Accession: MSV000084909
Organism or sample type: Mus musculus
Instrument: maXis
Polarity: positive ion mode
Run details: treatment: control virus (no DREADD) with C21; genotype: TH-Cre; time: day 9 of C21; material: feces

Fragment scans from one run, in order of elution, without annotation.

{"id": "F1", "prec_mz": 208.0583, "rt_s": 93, "peak_list": [[84.9577, 7.3], [107.0450, 5.4], [116.0471, 10.6], [134.0607, 11.7], [135.0601, 3.3], [144.0426, 28.0], [162.0544, 100.0], [163.0574, 4.2], [176.9763, 5.8]]}

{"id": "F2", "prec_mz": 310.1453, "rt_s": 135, "peak_list": [[84.9582, 4.7], [86.9877, 7.7], [100.0202, 27.5], [102.0199, 5.3], [104.9972, 6.6], [128.0876, 5.0], [146.0251, 100.0], [148.0217, 4.7], [269.9158, 6.3], [270.9216, 7.6], [288.9237, 7.4], [310.1465, 36.2]]}

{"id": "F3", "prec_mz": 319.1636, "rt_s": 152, "peak_list": [[112.0739, 2.6], [119.0578, 17.5], [171.1132, 2.1], [173.1067, 3.3], [214.0306, 2.2], [219.1113, 64.2], [220.1141, 5.9], [238.8775, 2.4], [319.1648, 100.0]]}

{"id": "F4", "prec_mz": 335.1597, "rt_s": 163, "peak_list": [[84.0778, 7.4], [101.0556, 7.9], [120.0802, 6.7], [135.0541, 9.3], [158.1122, 4.1], [184.1270, 4.5], [211.0675, 5.2], [227.1154, 4.9], [235.1059, 78.3], [236.1065, 5.0], [238.1241, 23.1], [254.0365, 4.0], [276.8890, 5.0], [294.9007, 4.0], [312.9069, 4.0], [335.1586, 100.0]]}

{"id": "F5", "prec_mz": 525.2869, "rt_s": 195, "peak_list": [[72.0792, 6.5], [86.0944, 7.6], [116.0708, 10.8], [120.0779, 5.4], [136.0732, 6.2], [147.0828, 5.7], [158.0915, 5.9], [175.1160, 6.1], [186.1220, 7.4], [208.1064, 5.7], [213.0852, 5.5], [213.1206, 8.0], [217.1043, 6.0], [295.1701, 6.4], [370.1610, 5.2], [382.1801, 5.6], [413.1307, 5.2], [525.2863, 100.0]]}

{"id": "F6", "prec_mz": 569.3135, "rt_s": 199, "peak_list": [[84.0810, 3.1], [86.0949, 5.0], [111.0741, 2.7], [120.0773, 3.2], [129.1020, 3.6], [148.1095, 4.0], [156.0755, 3.0], [159.1165, 2.6], [187.1095, 2.6], [213.1583, 3.7], [214.1590, 3.0], [225.1188, 3.0], [231.1172, 3.0], [237.0679, 2.5], [245.1117, 11.0], [330.1658, 2.6], [390.6848, 2.9], [569.3154, 100.0]]}

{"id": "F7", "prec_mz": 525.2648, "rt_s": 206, "peak_list": [[194.1165, 5.4], [196.1309, 10.7], [239.1378, 39.6], [240.1401, 6.9], [333.1899, 10.5], [336.1920, 9.1], [337.1772, 10.6], [358.1694, 8.8], [361.1852, 10.5], [379.1951, 8.0], [396.2224, 28.8], [397.2267, 5.8], [465.2397, 8.6], [466.2189, 18.2], [467.2252, 6.2], [508.2420, 8.1], [523.2017, 7.7], [525.2636, 100.0]]}

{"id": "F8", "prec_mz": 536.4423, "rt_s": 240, "peak_list": [[184.0675, 2.7], [232.9201, 2.0], [394.3148, 2.1], [411.3279, 2.2], [412.3130, 4.5], [430.3342, 4.7], [448.3380, 6.8], [465.3586, 2.8], [482.4127, 3.1], [500.4239, 2.3], [501.4040, 3.4], [502.4115, 2.8], [515.6800, 3.3], [518.4319, 10.4], [519.4159, 17.5], [520.4129, 4.1], [520.4384, 4.4], [536.4414, 100.0]]}

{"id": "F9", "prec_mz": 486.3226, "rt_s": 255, "peak_list": [[123.1134, 5.8], [136.0724, 4.9], [145.0978, 5.0], [152.0710, 7.1], [171.1143, 7.4], [181.0983, 5.6], [185.1296, 5.9], [186.1343, 6.3], [187.1466, 6.4], [237.1589, 5.1], [283.1059, 5.0], [302.8949, 9.2], [343.1307, 13.5], [468.3180, 8.3], [469.3174, 5.9], [486.3192, 100.0]]}

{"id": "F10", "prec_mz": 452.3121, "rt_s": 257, "peak_list": [[83.0584, 3.1], [110.0697, 46.5], [111.0758, 5.3], [112.0842, 8.1], [156.0749, 33.6], [188.9150, 5.8], [406.3095, 24.4], [407.3104, 8.4], [452.3116, 100.0]]}

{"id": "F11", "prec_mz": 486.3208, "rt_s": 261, "peak_list": [[110.0703, 5.2], [145.1005, 5.9], [147.1125, 11.0], [161.1312, 8.8], [187.1491, 5.6], [273.1475, 5.8], [486.3215, 100.0]]}

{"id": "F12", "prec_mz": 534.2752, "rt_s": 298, "peak_list": [[133.1054, 4.5], [157.0978, 4.3], [411.2170, 7.4], [412.2227, 6.4], [429.2334, 21.4], [430.2436, 11.1], [447.2429, 62.0], [448.2444, 13.4], [463.2441, 7.5], [465.2525, 100.0], [466.2491, 20.5], [467.2569, 4.3], [481.2438, 5.8], [483.2591, 42.3], [484.2686, 9.1], [493.2461, 14.3], [511.2616, 13.4], [532.3516, 5.2]]}

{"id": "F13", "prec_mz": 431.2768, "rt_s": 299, "peak_list": [[159.1128, 11.9], [161.1367, 9.9], [171.1087, 10.8], [353.8622, 11.8], [431.2770, 100.0]]}

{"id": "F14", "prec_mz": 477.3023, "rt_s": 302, "peak_list": [[93.0692, 3.5], [107.0826, 4.1], [145.0984, 4.3], [175.1453, 3.7], [197.1314, 4.1], [205.1565, 3.5], [456.3867, 5.5], [474.3941, 11.1], [475.3952, 5.9], [477.3029, 100.0]]}

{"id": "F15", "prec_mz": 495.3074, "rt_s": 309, "peak_list": [[220.9330, 7.3], [429.2499, 6.7], [451.2536, 6.1], [467.2355, 7.2], [495.3086, 100.0]]}

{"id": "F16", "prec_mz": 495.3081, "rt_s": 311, "peak_list": [[447.2365, 7.2], [448.2437, 6.6], [465.2433, 6.2], [495.3080, 100.0]]}

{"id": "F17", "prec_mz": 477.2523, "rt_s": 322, "peak_list": [[161.1319, 4.3], [187.1493, 4.6], [213.1598, 3.7], [395.2286, 8.0], [396.2301, 5.4], [413.2356, 12.3], [414.2442, 4.5], [431.2466, 60.0], [432.2538, 17.8], [433.2507, 3.6], [435.2412, 3.8], [447.2474, 4.7], [449.1840, 3.7], [449.2571, 100.0], [450.2573, 28.8], [451.2670, 5.3], [465.2439, 9.2], [467.2572, 6.0]]}

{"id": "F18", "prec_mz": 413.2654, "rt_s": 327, "peak_list": [[109.0994, 5.3], [121.0995, 4.5], [145.0971, 4.2], [157.1003, 4.6], [161.1304, 4.2], [175.1480, 4.6], [211.1471, 3.9], [221.1542, 4.0], [233.1510, 5.1], [235.1749, 4.2], [320.8961, 4.9], [357.2782, 5.1], [395.2889, 4.0], [413.2662, 100.0]]}

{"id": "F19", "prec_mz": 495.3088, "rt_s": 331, "peak_list": [[85.0279, 7.4], [93.0686, 5.8], [123.0428, 11.4], [333.2435, 9.6], [435.2410, 4.1], [495.3071, 100.0]]}

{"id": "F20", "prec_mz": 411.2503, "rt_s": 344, "peak_list": [[119.0851, 4.6], [162.9229, 4.1], [168.8611, 4.6], [250.9342, 6.0], [314.8554, 4.2], [329.1324, 4.1], [411.2508, 100.0]]}

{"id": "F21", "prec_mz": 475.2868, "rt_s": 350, "peak_list": [[119.0862, 2.6], [187.1439, 2.7], [336.8833, 2.3], [363.0054, 2.4], [417.2802, 21.6], [418.2879, 6.4], [475.2874, 100.0]]}

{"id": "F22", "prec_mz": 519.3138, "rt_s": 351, "peak_list": [[162.9160, 3.0], [449.2516, 2.9], [461.3115, 14.7], [462.3122, 5.0], [519.3129, 100.0]]}

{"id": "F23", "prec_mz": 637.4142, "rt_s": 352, "peak_list": [[637.4125, 100.0]]}

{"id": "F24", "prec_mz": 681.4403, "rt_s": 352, "peak_list": [[151.0072, 3.5], [551.1789, 3.2], [681.4385, 100.0]]}

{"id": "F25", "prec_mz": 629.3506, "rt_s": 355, "peak_list": [[213.0932, 0.6], [225.1077, 6.0], [226.1098, 0.7], [313.1220, 0.9], [357.1539, 1.9], [409.2171, 0.7], [427.2290, 18.9], [428.2343, 3.9], [429.2379, 1.2], [559.2734, 1.7], [560.2692, 0.8], [569.3347, 0.7], [629.3507, 100.0]]}

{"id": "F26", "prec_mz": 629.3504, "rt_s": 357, "peak_list": [[111.0059, 1.1], [225.1075, 9.0], [226.1122, 1.9], [357.1561, 2.9], [365.2312, 0.9], [367.2139, 0.8], [409.2159, 1.0], [427.2291, 24.0], [428.2363, 6.5], [429.2369, 1.0], [547.3011, 0.7], [551.1998, 0.8], [559.2769, 1.7], [571.1854, 0.8], [629.3517, 100.0]]}

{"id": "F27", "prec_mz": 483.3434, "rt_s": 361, "peak_list": [[135.1157, 4.1], [435.2469, 3.5], [436.2512, 2.9], [437.2620, 35.9], [438.2677, 9.7], [481.3208, 3.6], [483.3429, 100.0]]}

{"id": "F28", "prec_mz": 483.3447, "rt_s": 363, "peak_list": [[136.9191, 7.4], [162.9238, 5.2], [169.9837, 4.9], [435.2418, 9.0], [437.2644, 22.1], [438.2692, 15.3], [481.3259, 5.2], [483.3434, 100.0]]}

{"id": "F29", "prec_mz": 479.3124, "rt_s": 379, "peak_list": [[330.8924, 2.2], [479.3125, 100.0]]}

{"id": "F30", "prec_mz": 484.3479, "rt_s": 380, "peak_list": [[478.0844, 4.8], [481.3309, 33.2], [482.3310, 15.8], [484.3489, 100.0]]}

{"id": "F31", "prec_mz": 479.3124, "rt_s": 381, "peak_list": [[479.3103, 100.0]]}

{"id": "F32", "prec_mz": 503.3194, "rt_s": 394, "peak_list": [[445.3145, 12.3], [446.3177, 2.0], [465.3342, 4.0], [466.3354, 1.2], [501.2969, 6.6], [503.3176, 100.0]]}

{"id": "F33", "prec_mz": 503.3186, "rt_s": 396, "peak_list": [[445.3084, 10.2], [446.3188, 2.8], [465.3328, 7.0], [501.2963, 10.9], [503.3177, 100.0]]}

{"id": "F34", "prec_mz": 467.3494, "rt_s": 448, "peak_list": [[161.1307, 3.6], [467.3466, 100.0]]}

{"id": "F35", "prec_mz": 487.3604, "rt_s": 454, "peak_list": [[263.0474, 8.1], [277.0956, 1.7], [319.1091, 9.5], [320.1070, 1.8], [375.1714, 12.3], [376.1748, 2.7], [401.2285, 1.9], [431.2316, 1.8], [485.3271, 1.7], [487.3604, 100.0]]}

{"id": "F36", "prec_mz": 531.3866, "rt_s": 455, "peak_list": [[531.2573, 15.1], [531.3879, 100.0]]}

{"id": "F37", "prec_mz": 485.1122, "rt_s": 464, "peak_list": [[80.9456, 5.8], [319.1121, 5.8], [375.1729, 11.6], [408.2533, 4.7], [485.1123, 100.0]]}

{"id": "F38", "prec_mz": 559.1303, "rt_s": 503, "peak_list": [[82.9423, 1.4], [301.2139, 2.2], [357.0699, 1.4], [559.1312, 100.0]]}

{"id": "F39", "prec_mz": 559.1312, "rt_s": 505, "peak_list": [[80.9472, 2.0], [127.0730, 1.4], [158.9610, 1.3], [559.1312, 100.0]]}

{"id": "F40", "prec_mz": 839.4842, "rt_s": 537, "peak_list": [[295.1513, 3.8], [383.1654, 3.3], [479.2688, 2.8], [567.3077, 10.2], [568.3323, 3.6], [655.3307, 2.6], [751.4152, 6.0], [839.4783, 100.0]]}

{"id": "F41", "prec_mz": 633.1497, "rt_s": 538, "peak_list": [[200.8632, 1.3], [223.0612, 1.6], [224.0622, 1.5], [242.8455, 1.2], [285.0097, 1.2], [355.0726, 1.7], [357.0722, 2.0], [633.1505, 100.0]]}

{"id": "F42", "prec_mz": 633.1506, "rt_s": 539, "peak_list": [[184.8874, 1.5], [223.0579, 0.8], [268.9993, 1.3], [285.0048, 1.5], [300.1087, 0.7], [355.0680, 2.4], [356.0756, 0.8], [357.0678, 2.3], [633.1508, 100.0]]}

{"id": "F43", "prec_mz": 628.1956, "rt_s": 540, "peak_list": [[184.8878, 28.9], [216.9194, 15.3], [223.0623, 41.7], [225.0401, 24.4], [281.0496, 11.8], [285.0071, 43.6], [286.0111, 14.1], [287.0047, 15.4], [299.0613, 34.2], [315.1857, 15.4], [355.0706, 100.0], [356.0636, 40.6], [357.0719, 27.4], [358.0640, 15.1], [359.0266, 15.9], [371.1043, 23.3], [625.0297, 21.9], [625.3262, 23.1]]}

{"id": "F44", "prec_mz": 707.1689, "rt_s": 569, "peak_list": [[73.0457, 0.6], [223.0685, 0.5], [225.0538, 0.7], [227.0392, 0.5], [242.8461, 0.8], [285.0087, 0.8], [299.0613, 0.7], [300.0621, 0.8], [355.0626, 1.0], [356.0657, 0.8], [357.0598, 0.9], [361.0252, 0.8], [371.1049, 0.8], [431.0814, 0.8], [707.1694, 100.0]]}

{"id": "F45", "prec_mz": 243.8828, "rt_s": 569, "peak_list": [[115.9627, 10.9], [124.0854, 100.0], [133.9735, 5.5], [148.0849, 19.1], [161.9713, 4.5], [165.1115, 11.2], [208.8837, 4.9], [210.8817, 4.8], [228.8872, 10.4], [230.8705, 4.7]]}

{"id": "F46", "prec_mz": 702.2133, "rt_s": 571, "peak_list": [[73.0429, 25.4], [80.9466, 23.2], [184.8872, 38.1], [223.0620, 40.5], [225.0393, 20.9], [281.0547, 22.5], [284.8124, 24.3], [285.0077, 29.0], [299.0627, 29.2], [341.0139, 25.2], [355.0686, 100.0], [356.0647, 49.0], [357.0663, 25.4], [359.0277, 66.6], [360.0443, 21.6], [371.0995, 24.7], [429.0921, 25.2], [431.0850, 25.8]]}

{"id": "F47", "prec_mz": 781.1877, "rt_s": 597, "peak_list": [[80.9461, 0.8], [162.9049, 0.8], [167.0558, 1.0], [223.0644, 1.3], [281.0482, 0.8], [284.8165, 0.9], [299.0573, 0.9], [300.0681, 0.9], [301.0561, 1.7], [355.0708, 3.3], [356.0714, 2.5], [357.0666, 2.7], [358.0684, 0.9], [359.0272, 0.9], [361.0272, 1.1], [372.1045, 1.0], [373.0989, 1.1], [781.1889, 100.0]]}

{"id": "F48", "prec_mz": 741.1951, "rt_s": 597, "peak_list": [[147.0634, 31.4], [149.0427, 27.9], [167.0561, 20.3], [225.0406, 13.7], [239.0927, 28.7], [281.0493, 36.9], [299.0611, 100.0], [300.0648, 37.1], [341.0177, 25.6], [342.0146, 11.0], [344.9748, 17.1], [355.0703, 21.5], [356.0723, 12.8], [359.0266, 43.0], [360.0302, 13.3], [415.0355, 25.8], [416.0396, 14.4], [429.0956, 24.0]]}

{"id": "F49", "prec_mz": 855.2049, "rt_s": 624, "peak_list": [[281.0476, 5.1], [285.0067, 4.5], [299.0630, 5.1], [300.0613, 4.1], [301.0597, 4.4], [355.0701, 20.6], [356.0702, 18.8], [357.0676, 15.4], [358.0621, 4.1], [359.0281, 6.0], [360.0284, 5.1], [361.0256, 4.2], [371.0994, 10.6], [372.0982, 4.7], [373.0970, 6.6], [429.0870, 4.3], [431.0841, 5.2], [855.2069, 100.0]]}

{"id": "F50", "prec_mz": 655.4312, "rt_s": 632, "peak_list": [[417.2375, 2.7], [443.2917, 4.9], [445.2706, 22.6], [446.2688, 5.6], [460.2949, 67.8], [461.2983, 25.6], [462.3068, 2.9], [655.4326, 100.0]]}

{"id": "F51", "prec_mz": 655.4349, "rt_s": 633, "peak_list": [[117.9578, 5.1], [181.0822, 3.9], [209.0836, 3.0], [251.1243, 3.8], [255.0444, 3.3], [255.1324, 4.3], [269.1456, 3.3], [369.1839, 3.2], [417.2310, 3.1], [445.2725, 10.9], [446.2691, 6.5], [460.2946, 75.2], [461.3000, 17.9], [462.3007, 3.7], [478.3015, 2.8], [655.4338, 100.0]]}

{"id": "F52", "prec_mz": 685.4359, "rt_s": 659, "peak_list": [[197.0771, 5.7], [209.0748, 7.1], [215.0620, 4.9], [519.2586, 5.8], [559.1345, 5.6], [682.4568, 8.7], [683.4363, 10.7], [685.4345, 100.0]]}

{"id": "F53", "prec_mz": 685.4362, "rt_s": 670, "peak_list": [[184.8890, 0.6], [311.1436, 0.6], [683.5917, 0.6], [685.4361, 100.0]]}

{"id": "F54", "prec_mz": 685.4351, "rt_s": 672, "peak_list": [[685.4364, 100.0]]}

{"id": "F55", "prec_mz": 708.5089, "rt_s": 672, "peak_list": [[193.0822, 5.9], [200.9514, 9.1], [205.0430, 6.8], [221.1141, 6.9], [226.9506, 6.8], [323.1479, 7.0], [439.2016, 20.7], [440.2073, 10.3], [495.2644, 53.1], [496.2717, 17.1], [551.3270, 100.0], [552.3341, 38.5], [553.3510, 8.4], [607.3936, 81.9], [608.3942, 42.1], [609.3898, 10.1], [663.4518, 66.0], [664.4606, 30.0]]}

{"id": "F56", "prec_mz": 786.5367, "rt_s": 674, "peak_list": [[122.0948, 20.8], [124.0858, 100.0], [125.0856, 10.3], [158.9647, 3.4], [216.9170, 3.5], [226.9556, 4.3], [439.1995, 3.9], [495.2640, 33.0], [551.3291, 43.6], [552.3336, 15.1], [553.3252, 5.2], [607.3891, 45.7], [608.4017, 19.1], [609.4067, 4.3], [663.4538, 38.7], [664.4570, 19.1], [665.4616, 3.8], [784.1978, 5.7]]}

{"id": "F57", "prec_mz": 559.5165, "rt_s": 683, "peak_list": [[90.9751, 2.5], [123.0366, 1.4], [132.9890, 1.2], [158.9635, 1.2], [162.9940, 0.9], [177.0890, 0.9], [195.0983, 1.1], [197.0762, 1.2], [218.9187, 1.3], [226.9509, 2.0], [298.0471, 0.9], [322.9673, 0.8], [503.4020, 0.9], [557.2906, 0.8], [557.3505, 0.8], [559.5168, 100.0]]}

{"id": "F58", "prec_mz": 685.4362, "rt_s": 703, "peak_list": [[90.9751, 1.9], [158.9618, 4.7], [175.0318, 4.1], [195.0970, 1.8], [200.9522, 1.9], [216.9172, 2.5], [226.9488, 4.7], [237.1086, 2.2], [251.0897, 1.9], [315.1963, 2.3], [367.1766, 1.8], [404.9787, 1.9], [683.6252, 3.5], [685.4359, 100.0]]}
